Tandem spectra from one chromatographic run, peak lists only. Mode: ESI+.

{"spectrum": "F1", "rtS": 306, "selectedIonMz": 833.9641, "peak_mz": [833.9680, 827.0805, 801.9640, 779.3712, 760.1032, 745.8781, 723.3934, 703.9238, 667.2801, 666.2806, 663.3902, 662.3917, 575.4987, 568.8109, 563.3255, 450.2341, 390.1739, 267.1306, 262.1181, 234.1257, 195.1334, 148.0456], "rel_int": [100, 11, 11, 14, 12, 11, 11, 11, 14, 19, 16, 21, 10, 10, 28, 50, 11, 10, 13, 14, 10, 10]}

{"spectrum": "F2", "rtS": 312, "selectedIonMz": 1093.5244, "peak_mz": [1093.5249, 1090.9572, 1090.5757, 1076.9242, 1058.7405, 1030.6765, 1020.1917, 996.3808, 992.5383, 957.4868, 955.4698, 872.7137, 871.3392, 857.1939, 797.0515, 654.8181, 614.8296, 363.1649, 292.1097, 280.1669, 274.0945, 240.1813], "rel_int": [100, 10, 6, 6, 6, 8, 11, 9, 5, 5, 7, 6, 9, 7, 7, 8, 6, 6, 8, 6, 9, 6]}

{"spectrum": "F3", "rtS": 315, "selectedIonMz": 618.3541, "peak_mz": [616.3607, 553.8050, 553.3044, 552.8023, 540.0007, 503.2794, 501.2407, 446.7250, 390.1820, 377.2161, 326.2428, 262.1201, 232.1721, 231.1706, 227.1752, 199.1812, 186.1741, 185.1653, 132.1006, 130.0625, 120.0857, 86.0959], "rel_int": [12, 14, 13, 37, 12, 33, 16, 31, 46, 11, 12, 19, 27, 100, 21, 12, 14, 30, 19, 13, 17, 56]}

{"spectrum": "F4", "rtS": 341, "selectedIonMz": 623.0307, "peak_mz": [623.0329, 566.7040, 561.8023, 558.0131, 540.0068, 502.6952, 477.9808, 475.9885, 457.9905, 455.9871, 449.2423, 435.1583, 413.9747, 410.1894, 404.8593, 393.9660, 379.2082, 249.1143, 246.9778, 236.1145, 185.0945, 84.0890], "rel_int": [100, 15, 16, 30, 80, 15, 37, 25, 18, 18, 15, 20, 28, 15, 17, 21, 19, 15, 16, 17, 14, 19]}

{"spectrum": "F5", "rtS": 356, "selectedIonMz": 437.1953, "peak_mz": [437.1935, 393.0798, 385.1341, 369.8937, 359.2410, 351.1916, 334.9091, 305.6918, 303.1113, 297.2430, 270.1420, 244.0099, 241.9758, 235.1661, 221.1010, 213.9806, 190.9681, 172.9533, 155.0652, 151.0974, 133.1012, 109.0997], "rel_int": [100, 4, 5, 5, 6, 5, 5, 8, 8, 16, 4, 6, 7, 4, 5, 6, 8, 5, 5, 5, 5, 5]}

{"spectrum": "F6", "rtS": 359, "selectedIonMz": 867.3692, "peak_mz": [805.4323, 772.7855, 724.3749, 630.8821, 630.6535, 616.3091, 606.5509, 605.5479, 604.5378, 603.5255, 565.2374, 504.9098, 455.1718, 454.1683, 453.1679, 342.2000, 324.0022, 246.1369, 213.1690, 203.1219, 193.0780, 175.0358], "rel_int": [4, 4, 4, 4, 5, 4, 15, 17, 5, 3, 3, 4, 15, 16, 100, 4, 3, 5, 5, 7, 4, 5]}

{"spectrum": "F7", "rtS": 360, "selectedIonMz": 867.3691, "peak_mz": [864.5507, 763.4664, 738.3532, 624.3176, 611.5416, 607.5640, 606.5539, 605.5455, 603.5237, 509.2848, 477.3070, 457.2033, 455.1742, 454.1655, 453.2415, 453.1691, 437.1965, 227.1085, 185.0900, 159.1006, 140.0708, 134.1080], "rel_int": [7, 5, 5, 7, 5, 5, 11, 10, 7, 8, 5, 5, 11, 54, 5, 100, 9, 6, 6, 5, 5, 5]}

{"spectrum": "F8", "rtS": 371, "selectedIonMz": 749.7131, "peak_mz": [749.7094, 747.5972, 746.6093, 611.5443, 606.5480, 605.5463, 518.2939, 478.7477, 419.2332, 389.2982, 361.2687, 348.1927, 278.1485, 277.1970, 277.1513, 250.1636, 249.1566, 242.1452, 184.0722, 137.0793, 136.0755, 129.1025], "rel_int": [17, 21, 31, 10, 12, 39, 13, 10, 14, 14, 22, 21, 13, 11, 100, 19, 68, 12, 70, 12, 27, 12]}

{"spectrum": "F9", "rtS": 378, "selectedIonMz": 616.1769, "peak_mz": [616.1724, 614.2024, 558.1591, 557.1647, 547.3179, 540.7635, 531.0023, 503.2741, 455.7285, 338.2765, 317.9360, 296.6808, 295.1439, 278.1272, 239.1241, 230.1466, 227.0975, 158.0881, 125.0766, 120.0796, 109.0966, 99.9837], "rel_int": [100, 7, 18, 43, 6, 6, 6, 8, 6, 6, 6, 7, 6, 8, 7, 8, 6, 6, 10, 7, 6, 6]}

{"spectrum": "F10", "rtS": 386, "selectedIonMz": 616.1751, "peak_mz": [616.1769, 614.1848, 601.1587, 559.1674, 558.2460, 558.1655, 557.1624, 555.1615, 546.3275, 510.5841, 475.2099, 473.0971, 458.8557, 451.0047, 442.1839, 353.2130, 336.9770, 291.9844, 284.1208, 276.1392, 180.1076, 91.0545], "rel_int": [100, 6, 3, 3, 2, 15, 24, 2, 3, 2, 2, 2, 2, 3, 2, 2, 2, 2, 2, 2, 2, 3]}

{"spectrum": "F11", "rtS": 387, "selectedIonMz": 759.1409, "peak_mz": [732.2980, 716.3671, 705.0871, 614.5577, 600.5343, 578.5173, 577.5307, 575.5103, 569.7616, 564.4498, 489.1758, 366.1464, 339.1982, 338.0981, 283.1277, 232.0748, 219.0806, 215.1419, 187.1453, 186.0780, 184.0731, 104.0523], "rel_int": [6, 7, 6, 9, 6, 6, 20, 8, 7, 7, 7, 14, 6, 6, 7, 6, 6, 8, 12, 9, 100, 6]}

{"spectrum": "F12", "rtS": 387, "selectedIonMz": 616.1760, "peak_mz": [616.1746, 614.1755, 597.3827, 563.1060, 559.1695, 558.1636, 557.1633, 556.1802, 555.1635, 543.1471, 532.5834, 499.1379, 482.2467, 473.2009, 439.1203, 389.2206, 385.0491, 342.2389, 282.9997, 220.1354, 215.1387, 149.1002], "rel_int": [100, 10, 2, 2, 4, 11, 30, 2, 4, 2, 2, 2, 2, 3, 2, 2, 2, 3, 2, 2, 2, 2]}

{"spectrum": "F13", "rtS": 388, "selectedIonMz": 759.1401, "peak_mz": [748.6689, 710.8828, 671.3606, 617.5833, 579.0453, 578.5212, 577.5159, 575.4957, 494.3689, 366.1433, 352.2788, 339.2963, 283.1325, 274.0906, 245.1362, 203.1062, 203.0593, 187.1420, 184.0719, 136.0871, 101.0722, 85.0535], "rel_int": [6, 8, 7, 8, 8, 28, 51, 10, 8, 7, 7, 9, 9, 11, 7, 7, 9, 8, 100, 8, 16, 8]}

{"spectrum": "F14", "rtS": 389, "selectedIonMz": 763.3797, "peak_mz": [761.5759, 760.5853, 759.5637, 759.3693, 708.1602, 683.3629, 625.5288, 579.5212, 578.5825, 578.5229, 577.5188, 395.1670, 366.1356, 339.2842, 313.2696, 216.1391, 215.1434, 204.0826, 187.1392, 184.0731, 136.0784, 101.0705], "rel_int": [9, 16, 12, 14, 9, 9, 12, 9, 8, 34, 100, 8, 8, 10, 12, 9, 10, 11, 10, 89, 12, 11]}

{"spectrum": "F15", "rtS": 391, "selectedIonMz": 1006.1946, "peak_mz": [1004.5278, 1004.1856, 998.1763, 964.8365, 964.4958, 911.1406, 910.8148, 910.4781, 866.8037, 866.4776, 857.4189, 701.2994, 513.2359, 416.1758, 415.1727, 414.1688, 343.2003, 295.1110, 284.1304, 283.1276, 215.1402, 136.0778], "rel_int": [32, 16, 12, 12, 10, 15, 12, 11, 18, 11, 11, 19, 50, 14, 27, 100, 11, 33, 10, 55, 11, 14]}

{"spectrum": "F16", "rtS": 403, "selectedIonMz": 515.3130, "peak_mz": [515.3071, 486.2737, 485.7807, 480.4845, 479.3871, 479.3224, 478.3247, 475.2083, 469.1865, 460.2567, 459.2478, 456.2386, 437.1845, 313.2728, 309.1531, 267.1213, 216.9825, 197.0810, 146.9835, 140.0696, 109.1033, 104.1071], "rel_int": [10, 3, 3, 2, 2, 6, 8, 2, 2, 6, 100, 3, 2, 8, 2, 1, 4, 2, 3, 2, 2, 35]}

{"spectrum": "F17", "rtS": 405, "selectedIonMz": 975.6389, "peak_mz": [972.2171, 955.7330, 954.7508, 867.1904, 833.0505, 728.1994, 726.4929, 725.4147, 660.1019, 631.6119, 630.6136, 606.2111, 567.1749, 499.3655, 497.3388, 496.3358, 474.1133, 461.2443, 339.3098, 302.1376, 282.2694, 171.0813], "rel_int": [8, 7, 12, 8, 9, 11, 7, 7, 9, 11, 9, 8, 7, 8, 57, 100, 9, 9, 8, 8, 9, 8]}

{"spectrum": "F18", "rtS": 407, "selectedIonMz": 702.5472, "peak_mz": [573.2936, 561.5179, 560.2455, 520.3942, 519.4094, 512.1121, 501.3529, 480.3974, 475.2204, 450.7059, 364.2622, 340.2887, 339.2894, 338.2682, 337.2744, 335.2127, 225.2135, 185.0781, 184.0715, 125.0002, 104.1137, 95.0832], "rel_int": [2, 3, 3, 3, 2, 3, 2, 2, 3, 3, 3, 3, 19, 2, 12, 3, 2, 4, 100, 5, 3, 3]}

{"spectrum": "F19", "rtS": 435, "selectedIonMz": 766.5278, "peak_mz": [766.5177, 763.6285, 762.6000, 629.5590, 625.5055, 579.5306, 578.5229, 577.5101, 507.7919, 477.2943, 395.2673, 335.2603, 312.1856, 299.1909, 248.1966, 247.2033, 241.1624, 219.1175, 185.0752, 184.0732, 113.0559, 101.0714], "rel_int": [10, 6, 6, 10, 8, 8, 8, 11, 6, 6, 6, 15, 7, 8, 6, 10, 7, 8, 11, 100, 6, 6]}

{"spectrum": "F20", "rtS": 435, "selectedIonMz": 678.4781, "peak_mz": [678.4743, 661.4488, 629.8984, 551.3268, 535.3013, 459.2078, 457.2237, 450.3486, 420.7511, 391.0283, 361.1821, 292.2359, 291.2298, 290.1340, 277.0096, 189.1241, 185.0836, 184.0736, 178.1241, 177.1155, 165.0957, 107.0882], "rel_int": [13, 4, 4, 5, 5, 4, 4, 4, 5, 5, 4, 7, 15, 4, 4, 4, 7, 100, 4, 4, 5, 4]}

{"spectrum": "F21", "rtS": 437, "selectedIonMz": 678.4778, "peak_mz": [663.4682, 662.4530, 661.4474, 551.3171, 535.3411, 382.2690, 365.8989, 323.1296, 315.1800, 293.9681, 291.2322, 278.2841, 264.2695, 221.1379, 209.1121, 184.0744, 177.1078, 175.0969, 148.1107, 135.0905, 133.0881, 89.0691], "rel_int": [5, 7, 9, 5, 5, 4, 5, 5, 4, 4, 22, 5, 7, 10, 14, 100, 6, 5, 5, 5, 7, 7]}

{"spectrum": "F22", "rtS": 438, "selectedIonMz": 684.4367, "peak_mz": [684.4344, 672.9300, 662.8511, 659.6708, 565.3632, 496.4020, 491.6004, 453.7132, 451.4328, 405.1705, 352.0724, 343.0603, 305.0349, 301.1424, 283.1460, 239.1211, 195.1227, 184.0765, 183.0327, 169.0481, 145.0667, 97.0649], "rel_int": [100, 8, 8, 9, 7, 13, 8, 9, 8, 16, 9, 8, 8, 7, 7, 7, 7, 16, 9, 8, 7, 8]}

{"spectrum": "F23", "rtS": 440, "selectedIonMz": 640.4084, "peak_mz": [640.4072, 601.3022, 543.3774, 542.2393, 506.3512, 495.2820, 493.1598, 480.2432, 477.2296, 451.2017, 365.1901, 365.1343, 319.2327, 300.0958, 295.1982, 273.2198, 199.0897, 184.0719, 178.0518, 177.1633, 176.9891, 83.0849], "rel_int": [100, 5, 5, 5, 6, 5, 6, 5, 10, 5, 5, 5, 6, 6, 6, 6, 13, 12, 6, 6, 8, 6]}

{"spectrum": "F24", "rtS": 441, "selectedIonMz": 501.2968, "peak_mz": [495.2421, 478.2595, 477.2238, 462.2676, 461.3836, 461.3236, 461.2620, 461.1926, 443.2499, 381.3122, 363.2841, 361.2764, 359.1928, 357.2262, 342.3108, 341.3562, 341.3048, 240.0257, 237.1030, 195.0016, 120.9783, 95.0468], "rel_int": [5, 1, 5, 5, 2, 2, 100, 1, 10, 2, 4, 3, 1, 1, 1, 2, 13, 1, 1, 2, 1, 2]}

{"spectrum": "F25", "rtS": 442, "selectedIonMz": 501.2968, "peak_mz": [483.2349, 477.2239, 462.2656, 461.2645, 461.1042, 449.7556, 443.2484, 367.1942, 363.2824, 362.2682, 361.2688, 342.3193, 341.3044, 335.1893, 290.9424, 290.9271, 222.1878, 222.0914, 195.0052, 175.1129, 141.0888, 97.0644], "rel_int": [3, 4, 12, 100, 2, 2, 8, 3, 2, 2, 3, 2, 10, 3, 3, 2, 2, 3, 3, 2, 2, 3]}

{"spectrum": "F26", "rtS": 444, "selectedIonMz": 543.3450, "peak_mz": [543.3445, 541.3683, 529.3723, 523.5283, 522.5330, 513.8150, 506.3687, 488.2846, 487.2780, 454.9689, 383.0720, 342.3583, 341.3040, 285.2922, 266.1618, 256.2634, 163.0681, 146.9820, 133.0869, 127.1503, 104.1070, 97.0663], "rel_int": [16, 3, 6, 3, 9, 3, 6, 13, 100, 3, 3, 3, 3, 5, 3, 5, 3, 5, 3, 6, 32, 3]}

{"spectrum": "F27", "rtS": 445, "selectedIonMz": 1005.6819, "peak_mz": [989.6288, 953.1855, 768.5889, 717.5080, 687.4775, 686.3176, 649.7341, 633.2537, 632.5653, 526.3781, 526.2773, 525.3665, 524.3749, 524.3228, 499.2141, 436.7674, 341.3004, 283.1205, 274.0952, 268.2257, 184.0735, 163.0401], "rel_int": [6, 6, 6, 5, 6, 5, 6, 5, 6, 12, 5, 18, 100, 10, 8, 6, 9, 5, 6, 8, 17, 6]}

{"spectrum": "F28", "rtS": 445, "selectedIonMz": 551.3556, "peak_mz": [551.3566, 513.2617, 496.2301, 495.2334, 489.2807, 478.3354, 477.2161, 449.2855, 380.2458, 319.2386, 297.2414, 236.9374, 223.1456, 216.9256, 206.9947, 185.0789, 184.0726, 177.0897, 165.0933, 153.0903, 140.0666, 139.0780], "rel_int": [25, 6, 6, 6, 6, 7, 6, 10, 8, 6, 8, 8, 6, 7, 7, 7, 100, 6, 11, 6, 8, 10]}

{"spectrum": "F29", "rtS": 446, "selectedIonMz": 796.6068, "peak_mz": [796.5971, 794.6100, 794.5030, 735.5481, 678.4305, 675.2438, 656.5754, 655.5587, 610.5571, 607.5510, 606.5409, 604.5321, 518.6107, 449.2896, 410.1300, 373.3159, 195.0066, 184.0716, 126.1328, 121.1038, 105.1110, 105.0698], "rel_int": [7, 8, 4, 9, 5, 5, 8, 11, 4, 11, 4, 4, 5, 5, 5, 4, 5, 100, 4, 4, 4, 5]}

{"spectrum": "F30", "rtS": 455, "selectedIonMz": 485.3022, "peak_mz": [483.3358, 479.2479, 466.3268, 446.2701, 445.3380, 445.2661, 427.2568, 424.2736, 367.2721, 342.3015, 341.3058, 339.2122, 294.3159, 198.0542, 184.0767, 176.9906, 165.0939, 145.9957, 144.0668, 138.1311, 133.1014, 120.9629], "rel_int": [4, 9, 3, 14, 4, 100, 11, 4, 3, 8, 15, 4, 5, 5, 3, 11, 4, 5, 3, 4, 3, 5]}

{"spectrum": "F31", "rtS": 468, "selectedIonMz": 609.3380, "peak_mz": [609.3391, 587.3454, 519.4407, 478.3196, 426.3177, 407.2467, 337.1000, 335.2378, 310.1025, 309.2041, 284.2954, 251.1144, 215.9865, 215.1236, 199.0925, 197.0720, 184.0683, 179.1364, 179.1015, 133.0615, 123.1408, 104.1126], "rel_int": [100, 8, 7, 7, 5, 6, 4, 7, 6, 6, 6, 7, 5, 8, 5, 5, 28, 7, 6, 6, 6, 12]}

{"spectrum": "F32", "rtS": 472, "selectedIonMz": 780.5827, "peak_mz": [721.4749, 639.5575, 633.8633, 633.3560, 605.5372, 600.5043, 504.3533, 392.2970, 390.3071, 389.2992, 388.2909, 387.2876, 363.2881, 362.2773, 361.2721, 341.3006, 339.2852, 337.2698, 330.2819, 264.2706, 184.0729, 164.0095], "rel_int": [4, 4, 5, 7, 6, 6, 4, 7, 5, 17, 6, 20, 4, 8, 15, 6, 6, 13, 6, 4, 100, 7]}

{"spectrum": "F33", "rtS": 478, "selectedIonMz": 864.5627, "peak_mz": [845.6094, 810.1533, 738.1949, 699.3228, 626.5267, 606.5515, 605.5428, 604.5367, 603.5304, 602.5206, 601.5125, 579.2635, 522.2303, 520.5037, 310.3237, 264.2635, 248.2521, 209.0176, 184.0735, 140.1207, 139.0798, 104.1237], "rel_int": [7, 8, 9, 7, 7, 16, 76, 56, 100, 11, 24, 7, 7, 9, 6, 22, 9, 7, 31, 7, 8, 6]}

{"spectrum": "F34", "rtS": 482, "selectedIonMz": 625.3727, "peak_mz": [623.0287, 622.0264, 617.3779, 520.5093, 503.4866, 486.3190, 455.9081, 421.0394, 390.1175, 337.2769, 315.1596, 279.1588, 274.0863, 264.2722, 232.1687, 204.0848, 203.1719, 186.0835, 168.0646, 160.0370, 141.0712, 138.0568], "rel_int": [23, 100, 9, 14, 9, 8, 8, 10, 7, 9, 8, 9, 13, 25, 9, 20, 8, 8, 16, 9, 8, 12]}

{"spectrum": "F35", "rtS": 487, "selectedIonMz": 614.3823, "peak_mz": [521.5113, 520.5087, 504.5054, 503.5001, 502.4976, 490.5010, 367.1441, 366.1387, 282.2806, 266.2737, 265.2703, 264.2680, 252.2703, 205.0889, 204.0868, 186.0755, 169.0677, 168.0664, 144.0641, 138.0553, 126.0558, 97.0295], "rel_int": [26, 76, 7, 12, 21, 11, 8, 24, 13, 5, 18, 97, 9, 5, 61, 43, 13, 46, 12, 100, 14, 6]}

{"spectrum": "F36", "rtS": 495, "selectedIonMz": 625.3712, "peak_mz": [623.2435, 623.0290, 622.0231, 616.3669, 592.5624, 504.5117, 503.4919, 469.7603, 403.1939, 366.1375, 366.1018, 341.3119, 265.2706, 264.2682, 263.0530, 257.2272, 186.0718, 168.0672, 167.0430, 158.0953, 138.0523, 107.0745], "rel_int": [7, 39, 100, 16, 8, 9, 9, 7, 9, 13, 7, 7, 21, 63, 6, 6, 7, 7, 8, 9, 22, 9]}

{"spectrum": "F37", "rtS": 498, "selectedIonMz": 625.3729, "peak_mz": [623.0281, 622.0317, 617.8826, 617.3684, 616.3542, 540.2794, 537.3635, 521.5154, 514.2955, 502.4946, 497.7808, 481.3424, 477.9928, 388.1076, 366.1446, 319.2178, 305.0604, 265.2682, 264.2673, 236.2371, 184.0693, 168.0672], "rel_int": [45, 100, 8, 8, 12, 7, 8, 7, 9, 8, 9, 7, 7, 9, 7, 7, 9, 26, 42, 7, 10, 10]}

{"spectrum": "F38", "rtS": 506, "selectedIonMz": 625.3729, "peak_mz": [623.2902, 623.0167, 622.1152, 622.0323, 617.3535, 616.8598, 616.3683, 609.4283, 568.1812, 558.0406, 520.5013, 388.1148, 347.2161, 341.3113, 325.2221, 284.1356, 283.2821, 265.2708, 264.2658, 256.2727, 205.1208, 168.0708], "rel_int": [8, 17, 8, 59, 13, 28, 22, 10, 9, 8, 19, 13, 10, 12, 8, 9, 8, 15, 100, 9, 8, 15]}

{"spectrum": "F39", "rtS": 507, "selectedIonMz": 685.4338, "peak_mz": [685.4324, 671.5583, 609.3950, 521.5214, 520.5177, 497.3111, 488.5633, 443.3329, 443.2566, 441.1915, 366.1393, 358.1516, 341.2965, 299.2558, 264.2686, 185.0769, 184.0733, 143.0681, 139.0777, 138.0538, 125.0005, 96.0457], "rel_int": [44, 1, 3, 4, 2, 1, 2, 1, 1, 2, 2, 1, 2, 1, 5, 4, 100, 2, 2, 6, 7, 1]}

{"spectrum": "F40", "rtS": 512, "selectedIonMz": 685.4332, "peak_mz": [685.4335, 609.3844, 608.3933, 574.3562, 552.3216, 551.3134, 551.1118, 545.4697, 385.3283, 381.2533, 359.2646, 341.3041, 310.2288, 282.2719, 264.2666, 237.1041, 204.0812, 184.1339, 184.0737, 139.0601, 130.0934, 99.0465], "rel_int": [47, 3, 3, 4, 6, 2, 3, 3, 2, 3, 3, 3, 3, 4, 9, 2, 8, 3, 100, 3, 4, 3]}

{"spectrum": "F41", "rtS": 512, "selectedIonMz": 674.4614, "peak_mz": [528.2986, 527.3025, 489.2447, 478.3298, 471.2450, 467.3906, 433.1783, 431.1867, 416.1777, 415.1736, 394.2175, 365.1944, 339.1856, 324.1882, 323.1873, 268.1212, 267.1224, 204.0879, 201.0858, 184.0734, 146.9785, 126.0555], "rel_int": [13, 28, 20, 8, 19, 8, 19, 7, 10, 28, 11, 9, 8, 21, 72, 17, 100, 7, 7, 73, 7, 7]}

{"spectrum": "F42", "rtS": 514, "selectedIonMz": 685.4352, "peak_mz": [685.4385, 683.5031, 617.3890, 547.4121, 520.5112, 452.2686, 424.2022, 389.2912, 369.2041, 366.1433, 350.2267, 347.1994, 332.1034, 311.3112, 269.0675, 252.2651, 225.0350, 184.0732, 138.0541, 124.9979, 104.1104, 86.0976], "rel_int": [40, 2, 2, 1, 2, 2, 2, 1, 2, 2, 2, 1, 2, 2, 2, 2, 2, 100, 3, 2, 2, 4]}

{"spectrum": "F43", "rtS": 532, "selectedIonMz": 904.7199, "peak_mz": [904.7096, 902.6706, 901.6802, 698.6434, 630.5731, 629.5545, 628.5384, 627.5325, 625.5071, 564.4974, 561.4724, 501.1218, 344.2832, 341.3053, 324.9926, 283.0160, 249.1152, 184.0723, 171.1422, 165.1621, 146.9831, 124.9982], "rel_int": [16, 8, 9, 5, 6, 24, 14, 28, 6, 7, 5, 6, 6, 8, 8, 7, 7, 100, 6, 6, 7, 5]}

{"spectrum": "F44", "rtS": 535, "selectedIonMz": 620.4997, "peak_mz": [620.4931, 559.0417, 558.5667, 541.0115, 540.0024, 477.9794, 476.0147, 475.9859, 464.4153, 411.9930, 294.1872, 223.0924, 201.0200, 198.9945, 184.0713, 183.0369, 165.1271, 133.1037, 125.9950, 124.9934, 121.1082, 104.1090], "rel_int": [98, 17, 21, 21, 53, 31, 24, 32, 17, 22, 17, 26, 22, 27, 37, 18, 22, 25, 24, 16, 22, 100]}

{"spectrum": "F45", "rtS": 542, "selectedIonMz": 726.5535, "peak_mz": [726.5605, 668.4990, 667.4838, 666.4820, 589.5546, 587.5448, 583.5114, 544.4967, 543.4895, 542.4926, 392.2970, 364.2948, 364.2614, 363.2892, 362.2761, 361.2730, 339.2878, 338.2780, 337.2734, 279.2694, 184.0734, 146.9811], "rel_int": [18, 9, 40, 100, 4, 6, 5, 6, 33, 77, 9, 5, 9, 12, 6, 29, 19, 9, 55, 5, 30, 24]}

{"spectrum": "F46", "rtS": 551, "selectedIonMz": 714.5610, "peak_mz": [712.5321, 705.5841, 704.5844, 703.5706, 668.4789, 667.4885, 666.5159, 666.4731, 578.5076, 576.5057, 575.5010, 542.4754, 456.3475, 394.7256, 378.2748, 339.2941, 338.2780, 185.0754, 184.0729, 180.0436, 149.1346, 104.1049], "rel_int": [2, 2, 7, 13, 4, 6, 4, 11, 2, 4, 12, 2, 2, 2, 2, 2, 2, 4, 100, 2, 2, 2]}

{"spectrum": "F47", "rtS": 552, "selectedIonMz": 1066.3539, "peak_mz": [1064.8213, 809.5691, 770.6224, 768.6239, 727.5551, 726.5599, 725.6539, 725.5601, 705.5745, 704.5824, 703.7106, 703.5776, 568.2347, 366.1341, 184.0708], "rel_int": [6, 8, 6, 6, 9, 32, 7, 81, 21, 43, 5, 100, 6, 7, 51]}

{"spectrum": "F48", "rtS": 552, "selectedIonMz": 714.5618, "peak_mz": [714.5570, 711.5458, 704.5729, 703.5707, 686.0425, 668.4860, 667.4991, 666.4856, 577.5128, 576.4985, 575.5005, 543.4896, 542.4917, 463.8194, 339.2870, 296.1558, 207.9967, 196.0697, 185.0755, 184.0730, 146.9870, 86.0930], "rel_int": [2, 2, 5, 14, 2, 2, 4, 11, 4, 4, 21, 2, 4, 1, 6, 2, 2, 1, 4, 100, 1, 2]}

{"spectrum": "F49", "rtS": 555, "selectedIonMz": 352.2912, "peak_mz": [293.1503, 266.2703, 265.2742, 264.2672, 257.2710, 237.2487, 185.1016, 185.0751, 184.0733, 164.1466, 149.1312, 124.9993, 87.0440, 86.0940], "rel_int": [3, 7, 10, 70, 3, 2, 2, 12, 100, 4, 3, 14, 4, 2]}

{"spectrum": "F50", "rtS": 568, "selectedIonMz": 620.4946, "peak_mz": [620.5031, 618.5042, 549.4814, 541.0293, 540.0074, 393.9676, 350.3629, 336.0154, 331.9296, 313.2793, 307.3027, 206.1476, 184.0704, 153.0869, 111.1152, 104.1108], "rel_int": [100, 28, 28, 51, 31, 24, 29, 30, 26, 37, 31, 34, 45, 30, 48, 91]}

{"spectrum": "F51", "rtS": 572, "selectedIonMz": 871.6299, "peak_mz": [817.5842, 816.5856, 815.5790, 811.5630, 808.5743, 783.5129, 734.5377, 726.5573, 703.5848, 701.2222, 696.5446, 667.3669, 504.4919, 389.2981, 298.1860, 275.2614, 262.2489, 240.1138, 185.0767, 184.0740, 161.1364, 97.1001], "rel_int": [7, 4, 20, 8, 5, 4, 4, 4, 6, 5, 5, 5, 5, 6, 6, 6, 5, 7, 12, 100, 5, 7]}

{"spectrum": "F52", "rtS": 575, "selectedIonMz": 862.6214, "peak_mz": [862.6277, 860.6047, 860.5247, 859.6064, 858.6250, 855.0530, 802.5637, 769.6031, 748.5021, 725.5480, 676.5374, 628.3542, 605.5353, 604.5327, 603.5496, 601.5145, 600.4976, 469.2574, 311.1707, 297.1318, 219.1397, 184.0726], "rel_int": [17, 7, 6, 13, 9, 6, 7, 6, 6, 13, 6, 5, 10, 9, 6, 6, 5, 6, 7, 6, 6, 100]}

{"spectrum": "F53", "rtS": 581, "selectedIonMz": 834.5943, "peak_mz": [834.6036, 832.5801, 817.5894, 816.5828, 776.5898, 652.6008, 650.5209, 649.5172, 494.4858, 493.4789, 492.4767, 475.4709, 474.4646, 282.2771, 265.2720, 264.2675, 254.2448, 237.2360, 236.2377, 224.2400, 185.0741, 184.0729], "rel_int": [9, 8, 15, 23, 8, 6, 5, 6, 7, 38, 100, 8, 17, 5, 12, 52, 8, 8, 54, 5, 5, 79]}

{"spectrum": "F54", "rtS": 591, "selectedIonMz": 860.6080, "peak_mz": [860.6089, 858.6060, 844.5931, 843.6564, 843.5978, 842.5983, 800.5233, 799.5121, 675.5602, 520.4983, 519.4977, 518.4913, 502.4917, 501.4907, 500.4831, 489.4859, 488.4818, 280.2582, 263.2526, 262.2520, 250.2513, 184.0731], "rel_int": [3, 6, 3, 3, 10, 15, 3, 4, 3, 9, 27, 100, 4, 6, 18, 4, 6, 10, 14, 72, 7, 32]}

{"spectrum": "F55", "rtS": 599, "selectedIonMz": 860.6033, "peak_mz": [858.6446, 842.5909, 803.5475, 799.5266, 794.6103, 733.5048, 714.5355, 680.6245, 679.6522, 675.5142, 673.5409, 604.5390, 519.5030, 489.4830, 465.3539, 437.4012, 361.2740, 339.2881, 262.2572, 250.2610, 184.0735, 146.9803], "rel_int": [8, 8, 7, 17, 20, 8, 8, 7, 8, 7, 7, 8, 7, 8, 7, 7, 8, 7, 22, 7, 100, 16]}

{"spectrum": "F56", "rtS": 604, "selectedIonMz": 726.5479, "peak_mz": [726.5552, 668.4848, 667.4890, 666.4803, 589.5513, 587.5371, 543.4897, 542.4896, 438.2957, 392.2924, 364.2605, 363.2864, 362.2766, 361.2728, 339.2876, 338.2761, 337.2706, 307.2993, 184.0734, 146.9802, 135.1149, 95.0858], "rel_int": [10, 10, 27, 70, 11, 20, 28, 63, 10, 13, 22, 16, 39, 83, 70, 11, 41, 10, 100, 15, 14, 15]}

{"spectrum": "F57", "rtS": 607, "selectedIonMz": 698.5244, "peak_mz": [698.5198, 695.5192, 640.4450, 638.4492, 561.5482, 561.5088, 515.4557, 514.4672, 474.4577, 429.0832, 371.1022, 355.0664, 339.2903, 299.0585, 286.0199, 281.0485, 265.2587, 225.0443, 184.0725, 167.0552, 146.9796, 125.0032], "rel_int": [5, 9, 6, 31, 7, 7, 20, 26, 5, 5, 6, 12, 8, 4, 4, 6, 6, 8, 100, 5, 8, 6]}

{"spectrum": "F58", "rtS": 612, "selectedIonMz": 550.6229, "peak_mz": [550.6307, 547.5636, 508.4233, 438.2642, 313.2768, 295.2727, 282.2841, 271.1691, 249.1031], "rel_int": [100, 8, 5, 6, 8, 6, 10, 8, 7]}

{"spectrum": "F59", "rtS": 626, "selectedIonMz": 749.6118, "peak_mz": [747.6078, 746.6037, 745.5928, 612.5488, 611.5364, 609.5229, 607.5521, 606.5490, 605.5504, 484.2770, 392.2920, 390.2780, 389.3048, 387.2882, 364.2614, 362.2760, 361.2738, 279.2691, 186.0793, 185.0776, 184.0732, 146.9817], "rel_int": [29, 40, 7, 2, 5, 3, 2, 4, 6, 2, 6, 4, 6, 1, 3, 4, 31, 1, 1, 10, 100, 2]}

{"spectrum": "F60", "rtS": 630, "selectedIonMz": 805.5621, "peak_mz": [805.5518, 803.6874, 802.6730, 750.5110, 749.5103, 747.4760, 746.4874, 745.4751, 626.5298, 625.5152, 623.4946, 621.4846, 603.5297, 526.3399, 387.2814, 361.2762, 265.2466, 197.0714, 185.0755, 184.0733, 146.9803, 86.0944], "rel_int": [2, 2, 3, 4, 17, 2, 3, 3, 2, 14, 3, 11, 7, 2, 2, 2, 2, 2, 5, 100, 11, 2]}

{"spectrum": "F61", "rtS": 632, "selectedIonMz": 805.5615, "peak_mz": [805.5540, 803.6656, 750.5111, 749.5114, 746.4824, 745.4814, 627.5276, 626.5131, 625.5172, 621.4738, 603.5376, 601.5093, 444.3243, 361.2722, 262.2595, 185.0771, 184.0733, 164.9919, 146.9817, 124.9982, 121.0969, 86.0971], "rel_int": [5, 2, 3, 15, 3, 6, 3, 3, 10, 6, 3, 2, 3, 3, 2, 11, 100, 2, 16, 3, 3, 4]}

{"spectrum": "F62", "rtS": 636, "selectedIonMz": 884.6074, "peak_mz": [884.6110, 881.7203, 808.5806, 733.5563, 703.5795, 483.3446, 324.0666, 282.2747, 186.0734, 184.0702], "rel_int": [100, 5, 3, 2, 2, 4, 3, 4, 3, 5]}

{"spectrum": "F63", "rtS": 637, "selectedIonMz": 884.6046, "peak_mz": [884.6013, 575.5020, 481.3515, 184.0717], "rel_int": [100, 2, 2, 9]}

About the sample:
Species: Homo sapiens
Instrument: maXis
This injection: method: Bruker maXis Impact II, C18 reversed-phase LC-MS/MS; extract: ethyl acetate and methanol; clinical group: cystic fibrosis; material: sputum
Study: Longitudinal CF Sputum Samples
Keywords: Cystic Fibrosis
